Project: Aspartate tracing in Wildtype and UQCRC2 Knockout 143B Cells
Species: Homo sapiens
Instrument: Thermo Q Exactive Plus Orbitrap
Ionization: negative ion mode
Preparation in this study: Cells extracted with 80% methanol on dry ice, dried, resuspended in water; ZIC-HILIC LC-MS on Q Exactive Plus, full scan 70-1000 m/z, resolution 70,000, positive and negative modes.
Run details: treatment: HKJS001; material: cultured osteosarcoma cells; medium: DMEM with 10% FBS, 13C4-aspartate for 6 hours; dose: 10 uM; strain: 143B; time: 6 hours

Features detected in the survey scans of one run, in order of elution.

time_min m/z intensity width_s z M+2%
11.31 398.955 3.4e4 29 - -
11.31 77.968 2.8e4 12 - -
11.34 148.050 1.2e5 12 - -
11.34 120.055 9.6e4 13 - -
11.34 294.993 9.1e4 34 - -
11.34 122.035 8.2e4 10 - -
11.34 134.035 7.0e4 12 - -
11.34 115.021 6.1e4 22 - -
11.34 187.061 4.5e4 9 - -
11.34 146.071 4.2e4 9 - -
11.34 107.024 3.6e4 6 - -
11.34 110.035 3.2e4 6 - -
11.34 97.039 2.7e4 6 - -
11.34 149.060 2.6e4 20 - -
11.34 115.919 2.5e4 9 - -
11.34 372.970 5.2e4 29 1 -
11.36 481.977 1.5e5 19 - -
11.36 174.011 6.7e4 16 - -
11.36 172.062 3.7e4 9 - -
11.36 273.942 3.1e4 34 - -
11.36 99.080 2.5e4 7 - -
11.39 184.954 1.1e5 29 - -
11.39 138.969 3.6e4 9 - -
11.39 197.154 3.6e4 36 - -
11.39 414.887 2.4e4 22 - -
11.41 157.013 2.0e5 15 - -
11.41 99.924 1.3e5 36 - -
11.41 194.029 9.5e4 42 - -
11.41 205.034 3.1e4 16 - -
11.41 170.899 2.5e4 6 - -
11.44 123.901 2.3e5 18 - -
11.44 125.899 8.8e4 9 - -
11.44 157.115 6.1e4 13 - -
11.44 604.069 4.9e4 18 - -
11.44 119.034 2.6e4 13 - -
11.44 482.980 2.3e4 19 1 -
11.46 368.999 4.2e4 16 - -
11.46 108.020 3.6e4 6 - -
11.46 196.909 2.4e4 7 - -
11.46 135.970 2.3e4 6 - -
